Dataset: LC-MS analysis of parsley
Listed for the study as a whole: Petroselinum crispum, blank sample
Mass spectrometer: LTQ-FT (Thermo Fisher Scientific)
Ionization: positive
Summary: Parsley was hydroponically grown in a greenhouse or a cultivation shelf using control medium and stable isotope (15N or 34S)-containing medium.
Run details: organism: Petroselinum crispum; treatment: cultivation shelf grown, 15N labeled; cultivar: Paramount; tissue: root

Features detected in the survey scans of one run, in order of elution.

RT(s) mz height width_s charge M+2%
4210 1353.9956 7.8e4 11 - -
4210 394.9025 7.5e4 10 - -
4210 1348.9164 7.3e4 19 - -
4210 368.5759 6.8e4 9 - -
4210 483.0726 6.7e4 16 - -
4210 520.3386 6.1e4 17 - -
4210 480.1715 5.9e4 13 - -
4210 522.2268 5.2e4 14 - -
4210 517.5937 4.8e4 13 - -
4210 554.2828 4.5e4 16 - -
4210 480.8131 4.4e4 17 - -
4210 517.3457 4.2e4 16 - -
4210 569.2455 4.1e4 23 - -
4210 694.3087 3.7e4 17 - -
4210 559.8864 3.5e4 16 - -
4210 451.0704 3.3e4 20 - -
4210 550.4266 3.1e4 17 - -
4210 523.7473 2.9e4 15 - -
4210 554.2933 2.9e4 18 - -
4210 563.3935 2.7e4 13 - -
4210 539.5488 2.6e4 15 - -
4211 518.8379 1.1e5 14 - -
4211 839.1643 1.1e5 14 - -
4211 1122.3606 1.0e5 18 - -
4211 610.5675 1.0e5 14 - -
4211 481.7789 1.0e5 14 - -
4211 519.5871 9.6e4 17 2 -
4211 483.7221 9.2e4 16 - -
4211 520.7152 8.8e4 14 - -
4211 394.9073 8.3e4 7 - -
4211 845.0776 8.0e4 16 - -
4211 425.2804 7.9e4 7 - -
4211 560.7589 7.8e4 17 - -
4211 615.7926 7.8e4 14 - -
4211 751.7723 7.8e4 13 - -
4211 502.5924 7.7e4 9 - -
4211 674.4837 7.7e4 16 - -
4211 479.8512 7.7e4 17 - -
4211 671.9643 7.6e4 14 - -
4211 564.7198 7.6e4 14 - -
4211 450.5056 7.5e4 16 - -
4211 480.4920 7.5e4 17 - -
4211 559.4510 7.3e4 14 - -
4211 482.1016 7.2e4 19 - -
4211 691.0443 6.7e4 10 - -
4211 1103.5020 6.3e4 9 - -
4211 1129.4079 6.2e4 14 - -
4211 960.9601 6.2e4 17 - -
4211 311.0825 6.0e4 9 - -
4211 516.2320 5.8e4 14 - -
4211 562.5123 5.6e4 16 - -
4211 745.5414 5.4e4 16 - -
4211 840.1440 5.3e4 14 - -
4211 957.1258 5.3e4 17 - -
4211 561.6345 5.2e4 16 - -
4211 520.9663 5.0e4 14 - -
4211 750.9876 4.7e4 14 - -
4211 564.2766 4.6e4 14 - -
4211 527.0735 4.6e4 16 - -
4211 837.2118 4.6e4 11 - -
4211 611.6055 4.5e4 17 - -
4211 609.5329 4.5e4 17 - -
4211 359.7405 4.3e4 13 - -
4211 516.7267 4.2e4 11 - -
4211 1474.6621 4.1e4 7 - -
4211 448.2604 4.1e4 20 - -
4211 537.5745 3.9e4 11 - -
4211 450.7878 3.9e4 16 - -
4211 243.1731 3.7e4 10 - -
4211 690.2315 3.7e4 14 - -
4211 482.7487 3.7e4 13 - -
4211 558.5823 3.5e4 16 - -
4211 670.7114 3.5e4 16 - -
4211 327.4557 3.3e4 16 - -
4211 181.0427 3.2e4 10 - -
4211 104.2121 3.1e4 14 - -
4211 327.4588 3.1e4 10 - -
4211 554.2884 3.0e4 11 - -
4211 181.0420 2.9e4 9 - -
4211 539.5655 2.7e4 10 - -
4211 565.6075 2.6e4 14 - -
4211 560.1767 2.6e4 19 - -
4213 502.6245 9.2e4 10 - -
4213 1381.1204 7.6e4 13 2 -
4213 921.4270 7.2e4 21 - -
4213 394.9204 6.5e4 14 - -
4213 425.2983 5.5e4 13 - -
4213 963.5340 5.4e4 16 - -
4213 368.5917 5.2e4 13 - -
4213 555.5262 4.5e4 17 - -
4213 550.9884 4.3e4 17 - -
4213 489.2212 3.9e4 14 - -
4213 539.6160 3.6e4 16 - -
4213 539.5958 3.5e4 13 - -
4213 422.2129 3.4e4 16 - -
4213 535.2263 3.0e4 14 - -
4213 556.4227 2.8e4 11 - -
4213 476.2245 2.5e4 19 - -
4214 425.2853 8.5e4 7 - -
4214 243.1745 7.9e4 17 - -
4214 368.5805 7.6e4 14 - -
4214 393.2533 7.3e4 7 - -
4214 553.2952 6.4e4 17 1 -
4214 553.3247 3.9e4 17 1 -
4214 477.2111 3.6e4 16 - -
4214 553.1534 3.5e4 16 3 -
4214 553.3394 3.1e4 17 - -
4214 552.9632 2.6e4 16 2 -
4214 553.3653 2.6e4 14 - -
4214 553.1372 2.5e4 17 3 -
4216 549.3016 9.7e4 10 - -
4216 552.8926 6.6e4 10 2 -
4216 553.3101 5.6e4 19 - -
4216 549.3182 5.0e4 4 - -
4216 553.3323 4.6e4 14 - -
4216 557.2644 4.2e4 16 - -
4216 554.2756 4.0e4 17 - -
4216 557.2376 3.9e4 16 - -
4216 556.0981 2.9e4 19 - -
4216 553.4140 2.6e4 17 - -
4218 614.3368 2.8e4 9 - -
4220 552.8727 7.8e4 6 - -
4220 1116.4648 3.2e4 10 - -
4223 581.2815 2.9e4 14 - -
4223 1119.4732 2.6e4 6 1 -
4226 567.2291 5.6e4 15 1 -
4226 614.2870 4.3e4 12 - -
4226 691.0687 3.7e4 13 - -
4238 721.4835 4.6e4 13 1 9
4238 657.2835 2.9e4 18 1 -
4238 691.0748 2.6e4 20 - -
4241 567.2648 5.3e4 15 1 3
4250 407.2322 6.9e4 18 1 -
4255 587.2430 8.2e4 15 1 7
4259 614.3258 2.7e4 16 - -
4260 641.3016 4.2e4 15 1 -
4260 579.2882 3.8e4 13 1 -
4262 614.3182 2.7e4 17 - -
4267 614.2941 3.3e4 11 - -
4268 393.2441 8.9e4 8 1 -
4268 487.1386 4.3e4 16 1 -
4270 247.0597 8.0e4 20 - -
4270 247.0590 4.2e4 17 - -
4271 1015.4375 9.3e4 14 1 24
4271 614.2853 5.1e4 5 - -
4271 552.8583 4.8e4 8 - -
4271 691.0697 4.4e4 8 - -
4271 789.7910 2.6e4 12 - -
4271 502.6004 2.6e4 12 - -
4274 552.8785 3.6e4 18 - -
4274 780.4711 2.6e4 12 - -
4276 691.0816 4.4e4 9 - -
4276 552.8696 4.4e4 14 - -
4276 614.3067 3.8e4 20 - -
4276 789.8105 2.9e4 11 - -
4276 502.6107 2.8e4 11 - -
4276 258.0397 2.6e4 23 - -
4279 247.0601 9.6e4 16 1 -
4279 392.2346 2.9e4 20 - -
4279 217.0484 2.6e4 8 - -
4281 359.2345 3.3e4 21 - -
4281 552.8883 3.0e4 8 - -
4282 614.3154 3.1e4 10 - -
4282 581.2488 2.6e4 19 1 -
4284 614.3255 3.9e4 12 - -
4284 691.1152 3.6e4 7 - -
4284 552.8956 3.3e4 10 - -
4285 217.0494 7.5e4 9 1 -
4285 614.3298 3.2e4 10 - -
4286 635.2907 3.0e4 21 1 -
4288 691.0816 2.6e4 7 - -
4289 217.0495 1.1e5 20 1 -
4291 552.8644 2.7e4 16 - -
4292 217.0486 5.8e4 22 1 -
4292 893.3377 3.8e4 23 1 20
4292 494.2336 3.4e4 11 1 -
4292 614.2912 3.3e4 16 - -
4294 552.8576 3.1e4 13 - -
4294 691.0723 2.9e4 13 - -
4294 593.3036 2.9e4 14 1 -
4300 567.2281 2.6e4 29 1 -
4302 695.3953 2.6e4 19 1 -
4304 659.3634 9.8e4 17 1 10
4304 497.3108 4.6e4 17 1 -
4304 699.3558 4.3e4 17 1 -
4304 353.2685 3.4e4 17 1 -
4304 691.0803 2.6e4 8 - -
4306 377.2217 9.6e4 17 1 -
4310 597.2752 5.6e4 19 1 -
4316 349.2138 2.8e4 15 1 -
4329 614.2905 2.6e4 13 - -
4335 517.3053 3.0e4 18 1 -
4343 432.2378 5.5e4 28 1 -
4343 409.1619 4.9e4 30 1 -
4343 587.2433 2.8e4 18 1 -
4345 425.1359 1.1e5 26 1 7
4347 405.2035 4.8e4 20 1 -
4347 795.3346 3.7e4 20 1 18
4361 249.2060 3.2e4 21 - -
4363 409.2478 7.6e4 17 1 -
